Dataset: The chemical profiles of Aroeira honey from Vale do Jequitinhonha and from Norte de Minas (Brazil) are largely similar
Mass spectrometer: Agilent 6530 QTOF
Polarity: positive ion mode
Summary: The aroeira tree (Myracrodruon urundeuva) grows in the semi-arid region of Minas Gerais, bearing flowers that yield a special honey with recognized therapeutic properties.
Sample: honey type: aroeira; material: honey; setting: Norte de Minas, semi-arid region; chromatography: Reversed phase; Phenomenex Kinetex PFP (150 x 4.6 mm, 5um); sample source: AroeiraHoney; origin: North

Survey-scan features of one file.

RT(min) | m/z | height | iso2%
7.18 | 129.100 | 1.2e3 | -
7.18 | 441.799 | 1.1e3 | -
7.18 | 243.940 | 9.6e2 | -
7.19 | 285.153 | 3.1e3 | -
7.19 | 133.928 | 1.9e3 | -
7.19 | 339.106 | 1.9e3 | -
7.19 | 234.149 | 1.6e3 | -
7.19 | 175.920 | 1.1e3 | -
7.19 | 135.043 | 1.0e3 | -
7.19 | 141.000 | 9.7e2 | -
7.20 | 299.113 | 9.7e2 | -
7.21 | 345.109 | 9.2e2 | -
7.22 | 110.071 | 1.3e3 | -
7.23 | 297.240 | 2.1e3 | -
7.23 | 445.796 | 1.2e3 | -
7.23 | 124.962 | 1.0e3 | -
7.23 | 311.136 | 9.9e2 | -
7.24 | 173.107 | 2.8e3 | -
7.24 | 141.957 | 1.1e3 | -
7.24 | 301.193 | 1.1e3 | -
7.24 | 193.930 | 1.1e3 | -
7.24 | 289.096 | 1.0e3 | -
7.24 | 106.972 | 1.0e3 | -
7.25 | 185.112 | 1.5e3 | -
7.25 | 303.146 | 1.2e3 | -
7.26 | 133.052 | 2.2e3 | -
7.26 | 176.072 | 1.8e3 | -
7.26 | 105.035 | 1.2e3 | -
7.27 | 192.103 | 1.3e3 | -
7.27 | 166.086 | 1.3e3 | -
7.27 | 137.963 | 1.2e3 | -
7.27 | 109.101 | 1.0e3 | -
7.28 | 152.981 | 1.8e3 | -
7.28 | 149.076 | 1.5e3 | -
7.28 | 279.160 | 1.5e3 | -
7.28 | 228.128 | 1.4e3 | -
7.28 | 187.149 | 9.9e2 | -
7.28 | 175.087 | 9.7e2 | -
7.28 | 141.001 | 9.2e2 | -
7.29 | 122.969 | 1.6e3 | -
7.29 | 138.964 | 1.6e3 | -
7.29 | 159.067 | 1.3e3 | -
7.29 | 180.088 | 1.0e3 | -
7.29 | 353.300 | 1.0e3 | -
7.29 | 114.092 | 9.4e2 | -
7.30 | 126.091 | 3.4e3 | -
7.30 | 202.144 | 2.5e3 | -
7.30 | 194.118 | 1.6e3 | -
7.30 | 234.146 | 1.1e3 | -
7.31 | 123.116 | 1.6e3 | -
7.31 | 137.061 | 1.4e3 | -
7.31 | 182.083 | 1.1e3 | -
7.31 | 216.124 | 9.2e2 | -
7.32 | 160.076 | 2.9e3 | -
7.32 | 108.079 | 1.3e3 | -
7.32 | 111.044 | 1.1e3 | -
7.32 | 248.128 | 1.0e3 | -
7.32 | 107.049 | 9.2e2 | -
7.33 | 382.147 | 1.4e3 | -
7.33 | 273.094 | 1.1e3 | -
7.34 | 109.045 | 2.5e3 | -
7.34 | 123.060 | 2.1e3 | -
7.34 | 117.058 | 2.0e3 | -
7.34 | 222.025 | 1.3e3 | -
7.34 | 135.045 | 9.9e2 | -
7.34 | 101.039 | 3.2e3 | -
7.34 | 111.060 | 2.9e3 | -
7.34 | 103.054 | 1.5e3 | -
7.34 | 142.087 | 1.2e3 | -
7.34 | 261.044 | 9.2e2 | -
7.36 | 153.092 | 1.6e3 | -
7.36 | 263.126 | 1.5e3 | -
7.36 | 365.105 | 1.4e3 | -
7.37 | 124.040 | 9.3e2 | -
7.38 | 141.001 | 9.6e2 | -
7.38 | 150.113 | 9.6e2 | -
7.39 | 149.059 | 2.4e3 | -
7.39 | 153.140 | 2.2e3 | -
7.39 | 185.110 | 1.8e3 | -
7.40 | 100.933 | 1.8e3 | -
7.40 | 258.171 | 1.7e3 | -
7.40 | 247.110 | 1.0e3 | -
7.40 | 116.930 | 9.2e2 | -
7.40 | 391.285 | 1.8e3 | -
7.40 | 334.137 | 1.2e3 | -
7.40 | 316.131 | 9.2e2 | -
7.42 | 135.050 | 1.2e3 | -
7.42 | 365.102 | 1.2e3 | -
7.42 | 133.065 | 1.1e3 | -
7.42 | 108.081 | 1.1e3 | -
7.43 | 428.182 | 3.4e3 | -
7.43 | 311.138 | 1.2e3 | -
7.43 | 130.086 | 1.1e3 | -
7.43 | 245.076 | 1.1e3 | -
7.43 | 353.303 | 1.1e3 | -
7.43 | 141.003 | 1.0e3 | -
7.44 | 297.237 | 1.3e3 | -
7.45 | 448.180 | 2.3e3 | -
7.45 | 154.050 | 2.1e3 | -
7.45 | 448.183 | 1.8e3 | -
7.45 | 395.182 | 1.8e3 | -
7.45 | 470.165 | 1.7e3 | -
7.45 | 134.942 | 9.9e2 | -
7.45 | 360.103 | 9.6e2 | -
7.46 | 279.158 | 1.5e3 | -
7.46 | 159.067 | 1.3e3 | -
7.46 | 255.268 | 9.7e2 | -
7.47 | 176.108 | 2.8e3 | -
7.47 | 351.077 | 1.4e3 | -
7.48 | 176.070 | 1.3e3 | -
7.48 | 234.148 | 1.1e3 | -
7.48 | 273.185 | 1.0e3 | -
7.48 | 105.034 | 1.0e3 | -
7.48 | 219.046 | 1.0e3 | -
7.49 | 425.192 | 1.4e3 | -
7.49 | 241.102 | 1.2e3 | -
7.49 | 126.950 | 1.1e3 | -
7.51 | 190.087 | 2.7e3 | -
7.51 | 315.157 | 1.7e3 | -
7.51 | 174.149 | 1.1e3 | -
7.51 | 156.137 | 9.2e2 | -
7.52 | 146.060 | 1.9e3 | -
7.52 | 114.065 | 9.2e2 | -
7.53 | 197.079 | 1.2e3 | -
7.54 | 297.240 | 1.6e3 | -
7.54 | 140.955 | 1.3e3 | -
7.54 | 166.960 | 1.0e3 | -
7.55 | 279.159 | 1.3e3 | -
7.55 | 126.968 | 1.2e3 | -
7.56 | 373.184 | 2.3e3 | -
7.56 | 322.202 | 2.1e3 | -
7.56 | 313.125 | 1.8e3 | -
7.56 | 110.071 | 1.6e3 | -
7.56 | 144.101 | 1.1e3 | -
7.56 | 220.134 | 3.7e3 | -
7.56 | 165.054 | 1.3e3 | -
7.56 | 174.151 | 9.4e2 | -
7.57 | 309.098 | 3.3e3 | -
7.57 | 367.099 | 2.8e3 | -
7.57 | 170.996 | 1.3e3 | -
7.57 | 154.977 | 1.0e3 | -
7.57 | 104.010 | 9.9e2 | -
7.57 | 591.119 | 9.6e2 | -
7.58 | 289.118 | 1.5e3 | -
7.58 | 185.110 | 1.3e3 | -
7.58 | 109.066 | 9.7e2 | -
7.59 | 310.094 | 9.4e2 | -
7.60 | 502.191 | 1.1e3 | -
7.60 | 255.267 | 9.3e2 | -
7.61 | 153.056 | 1.0e3 | -
7.61 | 136.075 | 2.0e3 | -
7.61 | 153.053 | 1.2e3 | -
7.62 | 166.959 | 1.3e3 | -
7.62 | 391.208 | 1.2e3 | -
7.62 | 303.144 | 1.1e3 | -
7.62 | 162.111 | 9.4e2 | -
7.63 | 134.944 | 1.1e3 | -
7.63 | 231.088 | 1.0e3 | -
7.64 | 245.127 | 9.7e2 | -
7.65 | 116.931 | 1.2e3 | -
7.65 | 284.148 | 1.2e3 | -
7.65 | 193.929 | 1.1e3 | -
7.66 | 194.120 | 1.2e3 | -
7.67 | 231.085 | 1.3e3 | -
7.67 | 398.182 | 1.1e3 | -
7.67 | 243.942 | 1.1e3 | -
7.67 | 323.075 | 1.1e3 | -
7.67 | 201.124 | 9.9e2 | -
7.67 | 313.121 | 1.2e3 | -
7.68 | 217.103 | 1.5e3 | -
7.68 | 158.154 | 1.1e3 | -
7.68 | 135.080 | 9.3e2 | -
7.69 | 329.172 | 1.6e3 | -
7.69 | 303.145 | 1.2e3 | -
7.69 | 116.071 | 1.2e3 | -
7.70 | 112.955 | 2.1e3 | -
7.70 | 140.958 | 1.0e3 | -
7.70 | 103.054 | 9.4e2 | -
7.71 | 165.102 | 3.3e3 | -
7.71 | 334.127 | 1.7e3 | -
7.71 | 148.077 | 9.4e2 | -
7.72 | 158.062 | 1.5e3 | -
7.72 | 341.198 | 9.1e2 | -
7.72 | 322.129 | 3.3e3 | -
7.72 | 294.134 | 3.2e3 | -
7.72 | 238.145 | 3.0e3 | -
7.72 | 367.101 | 2.4e3 | -
7.72 | 153.055 | 1.4e3 | -
7.72 | 141.003 | 1.1e3 | -
7.72 | 281.137 | 1.1e3 | -
7.72 | 175.088 | 1.1e3 | -
7.73 | 153.139 | 3.1e3 | -
7.73 | 289.118 | 1.9e3 | -
7.73 | 122.969 | 1.4e3 | -
7.74 | 265.025 | 1.4e3 | -
7.74 | 273.124 | 1.4e3 | -
7.74 | 234.149 | 1.2e3 | -
7.74 | 239.149 | 9.4e2 | -
7.74 | 150.112 | 9.3e2 | -
7.75 | 381.145 | 3.6e3 | -
7.75 | 312.145 | 1.7e3 | -
7.75 | 441.802 | 1.3e3 | -
7.75 | 216.979 | 9.5e2 | -
7.75 | 109.103 | 9.5e2 | -
7.76 | 162.056 | 3.5e3 | -
7.76 | 266.139 | 1.3e3 | -
7.76 | 196.096 | 1.3e3 | -
7.76 | 208.098 | 1.2e3 | -
7.76 | 207.032 | 1.1e3 | -
7.76 | 165.056 | 9.9e2 | -
7.76 | 277.095 | 9.7e2 | -
7.77 | 266.133 | 9.5e2 | -
7.78 | 529.152 | 3.5e3 | -
7.78 | 146.060 | 1.4e3 | -
7.78 | 150.091 | 1.1e3 | -
7.78 | 219.045 | 1.0e3 | -
7.78 | 111.044 | 1.0e3 | -
7.78 | 194.117 | 9.8e2 | -
7.78 | 167.035 | 9.5e2 | -
7.78 | 262.135 | 2.4e3 | -
7.79 | 309.098 | 1.8e3 | -
7.79 | 360.157 | 1.6e3 | -
7.80 | 247.109 | 2.9e3 | -
7.80 | 121.030 | 2.4e3 | -
7.80 | 158.060 | 1.4e3 | -
7.80 | 313.131 | 1.1e3 | -
7.80 | 382.152 | 1.1e3 | -
7.80 | 102.946 | 9.1e2 | -
7.81 | 217.106 | 1.1e3 | -
7.82 | 329.171 | 1.6e3 | -
7.82 | 279.160 | 1.3e3 | -
7.82 | 144.103 | 9.4e2 | -
7.83 | 580.225 | 1.1e3 | -
7.83 | 133.066 | 1.1e3 | -
7.84 | 123.099 | 1.2e3 | -
7.84 | 194.119 | 1.1e3 | -
7.84 | 216.981 | 1.0e3 | -
7.84 | 104.108 | 9.8e2 | -
7.86 | 323.111 | 2.7e3 | -
7.87 | 320.186 | 2.6e3 | -
7.87 | 157.076 | 2.1e3 | -
7.87 | 297.240 | 1.7e3 | -
7.88 | 118.065 | 3.5e3 | -
7.88 | 201.125 | 9.1e2 | -
7.88 | 259.164 | 3.1e3 | -
7.89 | 317.118 | 9.4e2 | -
7.89 | 140.955 | 9.2e2 | -
7.90 | 121.029 | 2.7e3 | -
7.90 | 108.080 | 1.2e3 | -
7.90 | 137.964 | 1.2e3 | -
7.90 | 289.092 | 1.1e3 | -
7.90 | 265.021 | 1.0e3 | -
7.90 | 105.034 | 9.1e2 | -
7.92 | 231.121 | 3.0e3 | -
7.92 | 275.111 | 2.5e3 | -
7.92 | 146.061 | 2.2e3 | -
7.92 | 341.271 | 9.6e2 | -
7.93 | 166.958 | 9.6e2 | -
7.94 | 245.129 | 1.8e3 | -
7.94 | 202.144 | 1.7e3 | -
7.94 | 123.045 | 1.3e3 | -
7.94 | 291.133 | 1.2e3 | -
7.94 | 188.164 | 1.1e3 | -
7.94 | 142.124 | 1.1e3 | -
7.94 | 387.161 | 9.6e2 | -
7.95 | 327.135 | 3.7e3 | -
7.95 | 144.065 | 2.2e3 | -
7.95 | 319.129 | 1.8e3 | -
7.95 | 371.168 | 9.6e2 | -
7.96 | 123.081 | 3.5e3 | -
7.96 | 240.062 | 3.1e3 | -
7.96 | 243.115 | 2.0e3 | -
7.96 | 107.050 | 1.6e3 | -
7.96 | 311.104 | 1.5e3 | -
7.96 | 152.906 | 1.2e3 | -
7.96 | 382.148 | 1.2e3 | -
7.96 | 271.114 | 1.1e3 | -
7.97 | 103.056 | 3.3e3 | -
7.97 | 234.045 | 1.9e3 | -
7.97 | 108.056 | 1.9e3 | -
7.97 | 119.050 | 1.6e3 | -
7.97 | 328.137 | 1.6e3 | -
7.97 | 218.078 | 1.3e3 | -
7.97 | 280.049 | 9.4e2 | -
7.97 | 154.979 | 9.2e2 | -
7.98 | 118.042 | 3.4e3 | -
7.98 | 349.141 | 3.0e3 | -
7.98 | 367.150 | 2.9e3 | -
7.98 | 331.135 | 2.1e3 | -
7.98 | 337.141 | 1.9e3 | -
7.98 | 501.159 | 1.9e3 | -
7.98 | 120.056 | 1.9e3 | -
7.98 | 127.073 | 1.1e3 | -
7.98 | 117.059 | 1.1e3 | -
7.98 | 180.102 | 9.7e2 | -
7.99 | 103.054 | 1.9e3 | -
7.99 | 425.195 | 1.3e3 | -
7.99 | 305.151 | 1.3e3 | -
7.99 | 123.117 | 9.7e2 | -
7.99 | 323.160 | 2.0e3 | -
7.99 | 351.080 | 1.5e3 | -
7.99 | 360.110 | 1.3e3 | -
8.00 | 317.111 | 1.1e3 | -
8.00 | 111.009 | 9.3e2 | -
8.01 | 363.118 | 1.0e3 | -
8.01 | 112.995 | 9.9e2 | -
8.01 | 477.825 | 9.6e2 | -
8.02 | 254.093 | 2.7e3 | -
8.02 | 314.163 | 1.0e3 | -
8.03 | 351.082 | 1.4e3 | -
8.03 | 360.105 | 1.3e3 | -
8.03 | 289.089 | 1.3e3 | -
8.03 | 228.101 | 1.0e3 | -
8.04 | 207.033 | 1.3e3 | -
8.04 | 310.129 | 1.2e3 | -
8.04 | 165.053 | 1.1e3 | -
8.04 | 330.189 | 1.1e3 | -
8.05 | 127.039 | 2.0e3 | -
8.05 | 287.112 | 1.2e3 | -
8.05 | 216.981 | 1.2e3 | -
8.05 | 302.197 | 1.1e3 | -
8.05 | 127.072 | 1.1e3 | -
8.05 | 194.119 | 9.3e2 | -
8.05 | 309.099 | 2.3e3 | -
8.05 | 129.103 | 1.5e3 | -
8.05 | 154.975 | 1.3e3 | -
8.05 | 170.997 | 1.2e3 | -
8.05 | 296.151 | 1.1e3 | -
8.05 | 365.103 | 1.1e3 | -
8.06 | 114.092 | 3.3e3 | -
8.06 | 529.203 | 2.3e3 | -
8.06 | 248.092 | 1.1e3 | -
8.07 | 363.114 | 9.9e2 | -
8.08 | 158.155 | 1.4e3 | -
8.08 | 124.040 | 1.2e3 | -
8.09 | 122.060 | 3.0e3 | -
8.09 | 132.081 | 2.5e3 | -
8.10 | 126.968 | 1.2e3 | -
8.10 | 201.122 | 9.5e2 | -
8.10 | 178.088 | 2.2e3 | -
8.10 | 128.141 | 9.5e2 | -
8.11 | 105.034 | 1.6e3 | -
8.11 | 227.123 | 1.4e3 | -
8.11 | 104.049 | 1.4e3 | -
8.11 | 109.076 | 1.0e3 | -
8.11 | 126.949 | 1.0e3 | -
8.12 | 116.931 | 1.3e3 | -
8.12 | 418.173 | 1.1e3 | -
8.13 | 297.238 | 1.8e3 | -
8.13 | 279.157 | 1.2e3 | -
8.13 | 333.148 | 1.1e3 | -
8.13 | 108.083 | 9.2e2 | -
8.14 | 242.092 | 1.8e3 | -
8.14 | 167.033 | 1.5e3 | -
8.14 | 217.106 | 1.4e3 | -
8.15 | 188.165 | 3.3e3 | -
8.15 | 123.100 | 1.5e3 | -
8.15 | 257.093 | 1.2e3 | -
8.15 | 332.138 | 9.9e2 | -
8.15 | 320.186 | 1.7e3 | -
8.15 | 351.077 | 1.2e3 | -
8.16 | 135.082 | 3.0e3 | -
8.16 | 149.059 | 1.9e3 | -
8.16 | 266.138 | 1.8e3 | -
8.16 | 323.157 | 9.7e2 | -
8.16 | 347.088 | 9.6e2 | -
8.16 | 123.118 | 9.1e2 | -
8.17 | 201.102 | 3.1e3 | -
8.17 | 246.104 | 9.2e2 | -
8.18 | 327.134 | 3.0e3 | -
8.18 | 201.106 | 2.6e3 | -
8.18 | 315.157 | 1.5e3 | -
8.18 | 152.980 | 1.0e3 | -
8.19 | 207.030 | 1.2e3 | -
8.19 | 140.955 | 1.2e3 | -
8.19 | 213.186 | 9.1e2 | -
8.20 | 329.173 | 1.7e3 | -
8.21 | 289.119 | 1.7e3 | -
8.21 | 371.168 | 2.9e3 | -
8.21 | 323.110 | 2.5e3 | -
8.21 | 289.122 | 1.8e3 | -
8.22 | 225.109 | 2.2e3 | -
8.22 | 265.025 | 1.3e3 | -
8.22 | 122.969 | 1.3e3 | -
8.22 | 141.001 | 9.8e2 | -
8.22 | 160.076 | 9.5e2 | -
8.23 | 240.943 | 3.0e3 | -
8.23 | 325.126 | 1.3e3 | -
8.23 | 451.172 | 9.3e2 | -
8.24 | 124.041 | 1.1e3 | -
8.24 | 137.965 | 1.1e3 | -
8.24 | 332.130 | 1.1e3 | -
8.24 | 109.076 | 9.5e2 | -
8.25 | 389.179 | 3.4e3 | -
8.25 | 116.071 | 1.2e3 | -
8.26 | 109.029 | 9.8e2 | -
8.26 | 144.101 | 9.7e2 | -
8.26 | 301.202 | 9.4e2 | -
8.26 | 141.004 | 9.2e2 | -
8.26 | 259.079 | 1.1e3 | -
